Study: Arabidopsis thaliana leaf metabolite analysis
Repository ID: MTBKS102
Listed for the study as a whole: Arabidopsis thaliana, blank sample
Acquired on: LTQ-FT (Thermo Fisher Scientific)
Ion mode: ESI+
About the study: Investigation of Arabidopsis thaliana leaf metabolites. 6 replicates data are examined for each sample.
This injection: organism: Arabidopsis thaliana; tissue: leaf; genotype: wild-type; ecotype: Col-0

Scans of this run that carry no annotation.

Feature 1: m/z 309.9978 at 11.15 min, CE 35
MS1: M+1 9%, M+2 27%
177.118/73,
201.997/122,
203.959/187,
209.174/100,
243.975/342,
245.032/171,
245.999/643,
247.117/133,
267.133/78,
268.024/582,
269.071/58,
281.182/182,
281.989/999,
283.076/131

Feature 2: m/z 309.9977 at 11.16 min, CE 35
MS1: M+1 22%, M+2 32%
177.042/92,
201.999/124,
203.935/221,
208.188/85,
209.118/87,
244.025/354,
245.024/187,
246.004/605,
247.004/151,
266.959/75,
267.956/610,
281.045/166,
282.022/999,
283.146/124

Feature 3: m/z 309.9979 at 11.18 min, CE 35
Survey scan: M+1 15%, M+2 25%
177.111/73,
202.049/136,
204.050/203,
209.231/121,
243.982/348,
245.041/207,
246.056/626,
247.155/159,
266.953/73,
267.932/718,
279.995/61,
280.989/130,
281.960/999,
283.034/104

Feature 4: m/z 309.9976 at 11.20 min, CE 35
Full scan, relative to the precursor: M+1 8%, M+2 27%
175.098/70,
202.114/163,
204.015/249,
208.014/76,
209.111/110,
210.100/68,
244.047/456,
245.079/224,
246.044/757,
247.073/178,
267.904/679,
281.153/195,
282.035/999,
283.077/127

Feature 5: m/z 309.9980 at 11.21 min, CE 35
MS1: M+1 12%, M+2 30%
177.144/65,
202.018/144,
204.019/281,
209.147/125,
243.992/397,
245.022/256,
246.080/783,
247.089/183,
267.299/118,
267.964/619,
269.066/87,
280.993/140,
282.004/999,
283.073/141

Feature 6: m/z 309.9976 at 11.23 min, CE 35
202.108/145,
204.029/209,
208.097/72,
209.079/129,
244.024/451,
245.057/234,
246.033/784,
247.080/160,
267.128/91,
267.970/681,
280.052/86,
281.025/165,
282.029/999,
283.094/142

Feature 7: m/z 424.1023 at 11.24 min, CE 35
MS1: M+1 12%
259.033/260,
260.093/48,
277.028/627,
278.052/81,
295.071/999,
296.197/95,
349.086/137

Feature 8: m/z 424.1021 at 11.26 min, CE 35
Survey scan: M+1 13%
259.034/245,
259.977/45,
277.028/666,
278.015/85,
295.061/999,
296.135/89,
349.000/123

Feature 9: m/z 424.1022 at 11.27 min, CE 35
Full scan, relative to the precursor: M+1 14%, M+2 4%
259.020/234,
259.969/48,
277.067/618,
278.085/79,
295.030/999,
296.149/76,
349.024/130

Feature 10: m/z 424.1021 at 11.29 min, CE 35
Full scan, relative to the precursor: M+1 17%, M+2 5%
259.095/259,
260.062/63,
276.988/691,
278.062/76,
295.038/999,
296.099/109,
349.070/132

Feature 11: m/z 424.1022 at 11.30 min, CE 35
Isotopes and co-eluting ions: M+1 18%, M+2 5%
259.050/260,
259.996/53,
277.019/670,
278.143/83,
295.044/999,
296.105/85,
349.055/123

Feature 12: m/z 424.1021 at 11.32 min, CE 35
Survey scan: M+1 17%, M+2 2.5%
259.012/251,
259.991/48,
277.040/650,
278.031/88,
295.018/999,
296.076/94,
349.043/117

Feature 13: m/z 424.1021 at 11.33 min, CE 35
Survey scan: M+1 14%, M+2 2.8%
259.031/249,
260.017/44,
277.024/690,
278.025/82,
295.057/999,
296.056/88,
349.041/134

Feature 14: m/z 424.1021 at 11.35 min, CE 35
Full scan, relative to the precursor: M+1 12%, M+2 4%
259.050/234,
277.063/650,
278.131/82,
295.003/999,
296.005/78,
349.019/138

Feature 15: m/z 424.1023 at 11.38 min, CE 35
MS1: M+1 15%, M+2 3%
259.113/247,
260.051/47,
277.007/669,
277.988/66,
295.079/999,
296.163/63,
349.142/107

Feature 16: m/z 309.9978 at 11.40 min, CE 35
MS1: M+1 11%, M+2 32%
176.979/65,
202.063/128,
204.075/185,
209.087/102,
244.065/366,
245.069/276,
246.040/653,
247.047/166,
266.969/82,
267.949/618,
279.996/65,
281.124/170,
282.021/999,
283.015/127

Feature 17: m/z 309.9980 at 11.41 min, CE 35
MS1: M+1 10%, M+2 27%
202.113/136,
204.102/206,
209.079/87,
244.100/381,
245.086/227,
246.030/642,
247.044/156,
267.030/88,
267.909/612,
269.023/73,
279.991/56,
280.981/145,
281.972/999,
283.126/104

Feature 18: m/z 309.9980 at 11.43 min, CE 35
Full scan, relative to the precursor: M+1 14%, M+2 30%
177.064/83,
201.988/136,
204.074/202,
209.086/72,
244.026/354,
245.035/213,
246.020/679,
247.037/170,
266.978/62,
268.040/591,
280.015/73,
281.176/168,
282.040/999,
283.022/108

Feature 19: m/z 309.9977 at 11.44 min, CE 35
202.085/155,
203.974/214,
208.135/85,
209.139/90,
244.037/449,
245.025/205,
246.063/652,
247.009/181,
266.992/75,
267.986/647,
279.997/108,
281.078/167,
282.024/999,
283.029/135

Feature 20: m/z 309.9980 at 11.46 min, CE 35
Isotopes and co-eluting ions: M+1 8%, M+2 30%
177.142/67,
202.101/138,
204.018/248,
209.112/77,
244.048/423,
245.106/250,
246.057/697,
247.069/158,
266.937/113,
267.904/663,
279.916/100,
281.274/210,
281.975/999,
282.936/124

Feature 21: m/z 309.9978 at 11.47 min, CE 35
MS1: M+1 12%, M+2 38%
177.096/77,
202.053/116,
204.054/227,
209.131/89,
244.056/379,
245.037/243,
246.029/699,
246.986/181,
267.123/100,
267.969/569,
269.034/82,
281.179/183,
282.032/999,
283.118/121

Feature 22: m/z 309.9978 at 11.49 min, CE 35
177.158/80,
202.082/104,
204.082/204,
208.175/58,
209.099/75,
244.041/296,
245.057/172,
246.058/586,
247.108/174,
266.968/80,
268.062/656,
281.136/170,
282.027/999,
283.104/126

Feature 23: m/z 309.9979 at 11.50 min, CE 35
176.989/96,
202.103/103,
203.961/225,
209.124/83,
243.993/297,
245.081/226,
246.026/569,
246.965/157,
267.078/92,
267.940/584,
269.101/72,
281.149/149,
282.001/999,
283.106/120

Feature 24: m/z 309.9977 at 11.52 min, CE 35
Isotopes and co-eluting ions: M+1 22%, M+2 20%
177.131/83,
202.016/134,
204.036/213,
209.063/99,
244.055/361,
245.092/234,
246.074/618,
247.163/182,
267.144/95,
267.930/604,
269.039/69,
280.963/175,
281.976/999,
283.139/106

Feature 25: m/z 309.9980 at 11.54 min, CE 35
177.024/75,
201.980/112,
203.966/204,
209.228/96,
244.052/329,
245.082/274,
246.049/630,
247.049/199,
267.049/90,
267.930/676,
268.978/64,
281.001/112,
281.975/999,
283.047/129

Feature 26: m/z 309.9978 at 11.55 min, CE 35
177.189/69,
202.028/164,
204.083/222,
208.073/68,
209.086/70,
244.060/397,
245.064/210,
246.036/609,
247.056/160,
268.011/635,
269.041/72,
281.043/150,
282.033/999,
283.065/89

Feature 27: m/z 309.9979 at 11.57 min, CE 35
177.137/65,
201.988/142,
204.036/224,
209.108/109,
244.022/421,
245.070/251,
246.052/746,
247.067/230,
267.081/85,
267.933/670,
268.941/67,
281.247/218,
281.955/999,
283.092/134

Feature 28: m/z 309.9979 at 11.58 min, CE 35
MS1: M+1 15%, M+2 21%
177.114/61,
201.978/163,
203.998/223,
208.113/72,
209.198/80,
243.993/409,
245.005/188,
246.021/642,
247.047/202,
267.063/79,
267.937/612,
281.204/183,
282.028/999,
283.118/100

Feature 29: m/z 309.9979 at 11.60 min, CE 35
202.061/128,
204.029/184,
208.104/70,
209.100/96,
244.036/327,
245.062/231,
246.067/672,
247.059/172,
267.054/81,
267.958/557,
269.038/74,
280.986/146,
281.998/999,
282.993/113

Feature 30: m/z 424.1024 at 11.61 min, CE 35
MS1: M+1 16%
259.095/566,
260.129/101,
277.004/999,
277.990/119,
295.081/787,
296.204/74,
349.082/161

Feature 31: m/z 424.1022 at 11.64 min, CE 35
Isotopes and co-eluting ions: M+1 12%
259.061/558,
260.132/75,
277.002/999,
278.114/99,
295.005/770,
296.037/56,
349.043/185

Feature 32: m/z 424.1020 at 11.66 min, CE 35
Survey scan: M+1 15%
259.096/603,
260.132/69,
277.002/999,
278.002/103,
295.017/788,
295.953/59,
349.048/175

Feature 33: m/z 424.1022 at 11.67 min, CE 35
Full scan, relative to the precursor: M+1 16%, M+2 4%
259.081/607,
260.108/75,
277.008/999,
278.109/109,
295.068/748,
296.187/65,
349.072/138

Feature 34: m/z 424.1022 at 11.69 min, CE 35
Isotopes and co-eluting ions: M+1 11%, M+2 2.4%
259.101/551,
260.157/88,
277.022/999,
278.001/118,
295.031/669,
296.090/70,
349.043/172

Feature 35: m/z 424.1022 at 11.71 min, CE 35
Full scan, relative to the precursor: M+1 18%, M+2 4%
259.075/625,
260.171/86,
277.061/999,
278.148/90,
295.060/804,
296.105/49,
349.139/170

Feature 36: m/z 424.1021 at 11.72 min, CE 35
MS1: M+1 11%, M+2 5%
259.078/599,
260.169/75,
276.992/999,
278.134/104,
295.029/734,
296.025/67,
349.070/209

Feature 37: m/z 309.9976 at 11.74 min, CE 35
177.102/79,
202.059/118,
204.073/199,
209.125/92,
244.054/341,
245.070/206,
246.056/645,
247.194/148,
266.924/79,
267.900/560,
268.889/73,
280.972/126,
282.013/999,
283.091/95

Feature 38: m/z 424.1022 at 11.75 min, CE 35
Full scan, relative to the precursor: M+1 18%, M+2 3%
259.049/539,
260.039/85,
277.026/999,
278.008/102,
295.053/777,
296.171/60,
349.031/172

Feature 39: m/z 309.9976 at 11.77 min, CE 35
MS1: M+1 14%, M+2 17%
177.101/81,
201.994/165,
204.039/215,
209.175/114,
244.054/417,
245.063/242,
246.107/718,
247.191/186,
267.074/116,
267.922/614,
279.967/73,
280.922/136,
281.975/999,
283.059/119

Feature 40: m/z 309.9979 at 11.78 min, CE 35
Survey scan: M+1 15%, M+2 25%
177.192/62,
202.024/135,
204.041/185,
209.110/99,
244.086/363,
245.215/248,
246.099/639,
247.191/161,
267.115/92,
267.925/549,
279.986/88,
280.968/149,
281.975/999,
283.101/132

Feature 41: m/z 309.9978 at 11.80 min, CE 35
175.050/64,
202.002/119,
203.950/210,
209.189/91,
244.048/351,
245.223/222,
246.091/560,
247.146/169,
267.131/83,
267.917/629,
279.990/67,
280.978/137,
281.965/999,
283.076/98

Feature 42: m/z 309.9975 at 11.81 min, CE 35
177.099/88,
202.085/172,
203.966/252,
208.187/67,
209.193/108,
210.159/67,
244.038/412,
245.018/252,
246.012/674,
247.011/197,
267.907/738,
281.197/216,
282.015/999,
283.081/128

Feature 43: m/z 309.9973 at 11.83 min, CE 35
177.119/63,
202.017/124,
204.016/198,
209.051/72,
244.062/381,
245.099/194,
246.046/634,
247.121/152,
267.151/129,
267.902/579,
268.925/63,
280.992/134,
281.930/999,
283.037/94

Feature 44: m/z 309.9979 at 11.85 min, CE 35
177.075/91,
202.037/104,
204.056/204,
208.083/66,
209.079/82,
243.994/304,
245.064/180,
246.046/581,
247.134/205,
267.051/78,
268.045/518,
281.188/114,
282.069/999,
283.044/127

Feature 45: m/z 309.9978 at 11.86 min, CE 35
177.029/74,
202.019/139,
203.959/191,
209.213/86,
244.017/424,
245.030/227,
246.007/634,
247.123/167,
267.119/90,
267.967/601,
280.049/90,
281.035/138,
282.013/999,
283.093/78

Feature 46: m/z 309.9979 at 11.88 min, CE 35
202.000/119,
204.013/250,
209.116/114,
244.100/463,
245.160/247,
246.086/679,
247.154/170,
267.099/100,
267.923/677,
269.015/69,
280.063/71,
281.177/200,
282.010/999,
283.110/116

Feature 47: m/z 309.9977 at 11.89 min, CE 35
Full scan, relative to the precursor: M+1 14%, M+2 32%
202.047/115,
204.055/280,
208.149/73,
209.092/127,
244.066/438,
245.071/216,
246.022/667,
247.147/167,
267.202/95,
267.996/668,
280.010/73,
281.185/205,
282.024/999,
283.143/99

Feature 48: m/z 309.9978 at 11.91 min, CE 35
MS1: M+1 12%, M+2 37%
202.062/160,
204.057/202,
208.140/78,
209.110/86,
244.014/388,
245.207/289,
246.089/625,
247.186/139,
267.163/85,
267.922/669,
279.975/84,
281.197/187,
281.997/999,
282.962/105

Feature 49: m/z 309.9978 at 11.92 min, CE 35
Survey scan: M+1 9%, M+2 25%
202.127/128,
204.113/237,
208.046/74,
209.078/71,
244.088/345,
245.027/175,
246.072/618,
247.063/200,
267.038/89,
267.918/565,
268.909/83,
280.955/128,
281.978/999,
283.056/91

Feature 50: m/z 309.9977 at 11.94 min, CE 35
177.030/77,
202.085/133,
203.981/194,
209.109/88,
210.196/53,
244.026/324,
245.043/198,
246.061/602,
247.139/152,
267.113/73,
267.959/528,
281.160/165,
282.060/999,
283.153/110

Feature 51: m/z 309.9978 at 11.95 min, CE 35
177.120/78,
201.955/128,
203.977/190,
208.131/64,
209.123/66,
243.998/299,
245.014/197,
246.068/671,
247.165/124,
267.121/103,
267.912/539,
280.957/107,
281.984/999,
283.087/125

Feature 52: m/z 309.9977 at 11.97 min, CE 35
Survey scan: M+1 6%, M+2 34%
202.006/150,
204.086/183,
208.141/95,
209.115/86,
244.042/390,
245.039/232,
246.036/701,
247.112/156,
267.111/114,
267.940/603,
268.987/81,
281.006/100,
281.945/999,
282.976/126

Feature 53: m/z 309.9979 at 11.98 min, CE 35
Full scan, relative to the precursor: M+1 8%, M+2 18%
202.020/125,
204.044/201,
208.117/60,
209.126/123,
244.043/335,
245.051/201,
246.033/700,
247.084/180,
267.084/89,
267.962/680,
268.958/65,
281.184/133,
282.031/999,
283.116/89

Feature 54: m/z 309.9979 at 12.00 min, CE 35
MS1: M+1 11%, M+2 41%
177.057/83,
202.031/126,
204.094/245,
209.100/100,
244.077/314,
245.057/174,
246.072/598,
247.083/149,
267.126/71,
268.000/629,
280.074/66,
281.083/161,
281.975/999,
282.916/118

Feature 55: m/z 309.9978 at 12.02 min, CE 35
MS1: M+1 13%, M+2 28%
201.996/138,
204.120/222,
208.163/69,
209.060/103,
244.079/394,
245.164/237,
246.098/708,
247.082/196,
267.047/103,
267.978/607,
280.040/77,
281.164/222,
282.016/999,
283.142/125

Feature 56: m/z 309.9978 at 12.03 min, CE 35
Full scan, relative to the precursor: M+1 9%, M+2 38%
177.150/61,
201.961/189,
204.060/199,
209.197/105,
239.961/55,
244.009/395,
245.025/243,
246.027/641,
247.131/202,
267.934/610,
280.050/113,
281.197/174,
281.992/999,
283.068/128

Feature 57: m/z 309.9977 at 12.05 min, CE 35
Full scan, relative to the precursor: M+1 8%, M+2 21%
177.008/72,
201.978/126,
203.970/229,
208.157/56,
209.125/78,
244.040/343,
245.050/195,
246.020/643,
247.028/166,
267.843/667,
268.870/57,
281.196/180,
282.000/999,
283.015/101

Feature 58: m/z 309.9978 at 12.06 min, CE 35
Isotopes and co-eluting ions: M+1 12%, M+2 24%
177.057/92,
201.970/146,
204.002/233,
209.140/74,
244.015/340,
245.029/221,
246.009/607,
247.058/209,
267.087/78,
267.943/601,
269.065/58,
280.985/131,
282.000/999,
283.101/158

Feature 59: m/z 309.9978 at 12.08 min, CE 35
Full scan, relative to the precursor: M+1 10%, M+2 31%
202.002/171,
203.981/205,
208.171/89,
209.165/119,
244.020/451,
245.018/201,
246.077/672,
247.090/153,
266.969/87,
267.906/632,
279.965/101,
281.179/186,
282.007/999,
283.089/117

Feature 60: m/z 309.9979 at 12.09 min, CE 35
202.012/126,
203.986/211,
208.186/63,
209.076/89,
244.044/339,
245.054/213,
246.084/591,
247.137/140,
266.951/66,
267.916/588,
279.984/61,
281.000/125,
281.975/999,
283.068/121

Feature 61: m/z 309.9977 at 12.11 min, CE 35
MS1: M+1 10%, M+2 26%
177.134/64,
202.065/136,
204.072/233,
209.223/83,
244.078/360,
245.063/208,
246.022/586,
247.111/164,
267.211/115,
268.002/572,
280.129/73,
281.079/121,
282.027/999,
283.129/135

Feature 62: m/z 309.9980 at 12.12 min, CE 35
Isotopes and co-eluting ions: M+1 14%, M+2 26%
177.128/77,
202.038/134,
204.008/211,
208.076/71,
209.129/96,
244.049/357,
245.097/199,
246.076/569,
247.177/145,
267.227/108,
267.914/573,
280.098/78,
281.913/999,
283.008/130

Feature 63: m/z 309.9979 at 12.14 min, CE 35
177.036/67,
201.988/137,
203.998/212,
209.081/95,
244.036/384,
245.054/216,
246.046/617,
247.155/177,
266.976/74,
267.902/612,
279.987/90,
280.964/103,
281.973/999,
283.095/94

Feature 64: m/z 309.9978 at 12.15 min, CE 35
177.108/92,
202.084/122,
204.032/242,
208.204/75,
209.114/96,
244.069/507,
245.093/214,
246.107/712,
247.170/186,
267.890/691,
279.970/79,
280.985/126,
281.987/999,
283.066/174

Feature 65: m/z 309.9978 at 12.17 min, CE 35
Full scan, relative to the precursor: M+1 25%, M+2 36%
177.004/74,
201.933/147,
203.995/229,
209.156/94,
244.022/380,
245.050/229,
246.030/623,
247.091/149,
266.960/74,
267.939/695,
268.996/71,
281.067/164,
281.958/999,
283.049/114

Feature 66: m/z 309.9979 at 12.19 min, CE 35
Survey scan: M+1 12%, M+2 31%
177.156/76,
202.034/145,
204.012/211,
209.086/92,
244.085/445,
245.164/231,
246.084/635,
247.169/173,
266.906/70,
267.917/654,
280.210/86,
281.185/164,
282.006/999,
283.089/99

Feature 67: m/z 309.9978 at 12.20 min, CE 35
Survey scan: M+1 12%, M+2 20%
177.129/81,
202.042/119,
204.134/180,
208.068/67,
209.112/100,
244.066/355,
245.010/228,
246.018/623,
246.991/160,
267.150/91,
267.957/602,
281.044/113,
282.021/999,
283.065/127

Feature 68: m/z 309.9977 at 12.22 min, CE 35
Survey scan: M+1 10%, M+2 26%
177.112/75,
202.058/154,
203.970/197,
209.148/105,
244.071/379,
245.109/210,
246.062/637,
247.057/190,
267.080/95,
267.932/586,
279.970/81,
280.969/120,
281.992/999,
283.009/124

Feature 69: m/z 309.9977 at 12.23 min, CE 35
202.035/158,
204.032/246,
209.076/125,
244.071/400,
245.071/242,
246.082/681,
247.119/217,
266.988/91,
267.921/668,
268.956/66,
279.967/72,
281.231/244,
281.981/999,
283.056/109

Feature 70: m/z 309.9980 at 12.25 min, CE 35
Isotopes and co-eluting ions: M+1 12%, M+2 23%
177.108/75,
202.028/137,
204.115/197,
209.085/87,
244.094/425,
245.170/252,
246.066/619,
247.140/203,
267.117/100,
267.941/582,
269.047/80,
281.181/202,
281.991/999,
282.996/129

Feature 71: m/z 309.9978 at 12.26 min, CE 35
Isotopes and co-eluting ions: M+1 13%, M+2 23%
202.125/109,
204.017/208,
208.105/69,
209.096/84,
244.035/320,
245.006/204,
246.006/639,
246.988/172,
267.270/131,
268.040/572,
269.018/62,
281.161/124,
282.035/999,
283.103/90

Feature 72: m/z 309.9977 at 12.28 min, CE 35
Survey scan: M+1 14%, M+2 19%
202.010/137,
203.234/69,
203.965/195,
209.101/98,
244.033/341,
245.038/229,
246.021/637,
247.041/197,
267.085/117,
268.044/673,
269.057/76,
281.010/160,
282.001/999,
283.132/123

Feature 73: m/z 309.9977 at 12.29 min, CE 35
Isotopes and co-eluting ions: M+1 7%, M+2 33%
176.993/71,
202.029/127,
203.998/222,
209.176/83,
244.037/350,
245.049/190,
246.046/657,
247.126/194,
267.067/90,
267.916/609,
279.986/64,
280.979/120,
281.965/999,
283.055/110

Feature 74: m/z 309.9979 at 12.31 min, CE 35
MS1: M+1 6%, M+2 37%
177.018/76,
201.998/143,
204.058/200,
209.160/101,
210.163/62,
244.066/367,
245.209/230,
246.105/629,
247.077/162,
266.969/68,
267.929/604,
280.974/148,
281.961/999,
282.999/133

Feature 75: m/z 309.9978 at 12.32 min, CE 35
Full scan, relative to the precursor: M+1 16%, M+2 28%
177.091/64,
202.116/150,
203.988/192,
209.091/94,
244.052/334,
245.050/243,
246.022/662,
246.993/161,
267.843/643,
269.001/55,
280.091/52,
281.029/127,
282.029/999,
283.111/120

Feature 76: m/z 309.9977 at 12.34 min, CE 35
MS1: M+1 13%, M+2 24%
177.069/58,
202.006/122,
204.010/200,
208.121/52,
209.197/72,
244.033/296,
245.074/201,
246.053/576,
247.085/177,
267.036/60,
267.935/594,
280.960/119,
281.974/999,
283.011/93

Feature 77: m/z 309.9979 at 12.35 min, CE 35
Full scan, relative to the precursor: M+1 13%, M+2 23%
177.078/86,
202.056/144,
204.034/234,
209.116/108,
244.078/419,
245.094/207,
246.105/716,
247.200/184,
266.889/78,
267.921/689,
279.956/84,
281.188/194,
282.052/999,
283.153/114

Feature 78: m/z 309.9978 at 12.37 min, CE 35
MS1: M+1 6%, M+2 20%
177.185/89,
202.086/136,
204.062/211,
209.082/97,
210.222/67,
244.099/342,
245.071/214,
246.072/614,
247.092/162,
267.208/98,
267.915/583,
280.942/120,
281.968/999,
283.050/118

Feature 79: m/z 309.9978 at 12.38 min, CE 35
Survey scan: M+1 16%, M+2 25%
202.018/137,
204.063/234,
208.117/69,
244.018/394,
245.042/195,
246.001/654,
247.104/177,
266.975/70,
268.035/673,
269.022/75,
280.067/74,
281.169/185,
282.010/999,
283.005/116

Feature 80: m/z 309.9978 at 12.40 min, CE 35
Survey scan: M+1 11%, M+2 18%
177.096/74,
202.087/146,
204.074/171,
209.122/78,
244.012/372,
245.011/224,
246.012/630,
247.068/150,
266.964/75,
267.913/595,
279.947/62,
281.027/141,
282.042/999,
282.987/100

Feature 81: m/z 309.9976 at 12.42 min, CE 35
177.115/108,
202.067/134,
204.085/268,
208.121/71,
209.182/68,
244.052/364,
245.067/205,
246.045/680,
247.071/240,
267.072/84,
267.940/626,
280.991/111,
281.969/999,
282.938/131

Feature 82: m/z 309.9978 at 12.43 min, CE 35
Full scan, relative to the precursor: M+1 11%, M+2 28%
175.073/70,
202.121/155,
204.008/187,
209.198/110,
244.051/397,
245.052/236,
246.057/763,
247.040/182,
267.252/128,
268.007/585,
280.079/93,
281.051/131,
281.996/999,
283.102/127

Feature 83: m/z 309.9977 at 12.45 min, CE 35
202.001/133,
203.981/212,
209.121/99,
244.076/409,
245.066/220,
246.026/611,
247.112/134,
267.095/72,
267.965/573,
268.923/74,
280.065/96,
281.181/159,
281.994/999,
282.988/82

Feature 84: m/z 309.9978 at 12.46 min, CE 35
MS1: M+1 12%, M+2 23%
175.045/53,
177.139/54,
202.081/113,
204.140/158,
209.119/75,
244.069/322,
245.069/204,
246.039/562,
247.100/156,
267.188/101,
268.105/542,
281.040/113,
282.018/999,
283.077/100

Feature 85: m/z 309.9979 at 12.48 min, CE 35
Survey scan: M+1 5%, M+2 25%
177.090/81,
202.084/151,
203.963/228,
208.063/68,
209.083/85,
244.043/341,
245.028/230,
245.999/655,
247.145/135,
267.030/76,
267.975/579,
281.115/170,
282.019/999,
283.079/112

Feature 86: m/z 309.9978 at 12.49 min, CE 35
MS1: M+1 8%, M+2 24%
202.043/134,
204.001/197,
208.031/101,
209.058/94,
244.043/439,
245.058/236,
246.067/706,
247.048/215,
267.127/123,
268.023/620,
279.959/99,
281.225/206,
282.013/999,
283.020/121

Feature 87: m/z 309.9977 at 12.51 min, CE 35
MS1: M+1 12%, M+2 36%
202.046/132,
204.073/208,
208.050/58,
209.107/87,
210.115/58,
244.036/344,
245.047/179,
246.053/639,
247.162/182,
267.021/83,
267.917/635,
280.959/144,
281.957/999,
283.022/129

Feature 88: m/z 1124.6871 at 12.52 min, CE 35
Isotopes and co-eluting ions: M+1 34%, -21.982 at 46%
994.602/76,
995.622/46,
1065.647/999,
1066.631/596,
1067.598/196,
1105.689/220,
1106.634/168,
1107.679/61

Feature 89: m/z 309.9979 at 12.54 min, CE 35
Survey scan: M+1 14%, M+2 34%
202.098/145,
204.023/230,
209.111/107,
244.088/391,
245.107/219,
246.070/717,
247.057/177,
267.087/129,
267.973/610,
269.014/78,
280.204/67,
281.220/201,
282.039/999,
283.101/117

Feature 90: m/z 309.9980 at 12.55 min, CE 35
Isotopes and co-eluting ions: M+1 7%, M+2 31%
177.033/75,
201.993/127,
204.126/171,
209.043/90,
244.071/386,
245.059/207,
246.068/686,
247.062/162,
267.018/66,
267.924/545,
280.003/67,
280.976/145,
281.972/999,
283.099/108

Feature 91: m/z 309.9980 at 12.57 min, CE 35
202.047/120,
203.996/224,
208.159/72,
209.243/95,
244.030/346,
245.152/228,
246.114/679,
247.168/132,
266.911/67,
267.921/594,
268.961/60,
281.204/179,
281.993/999,
283.020/107
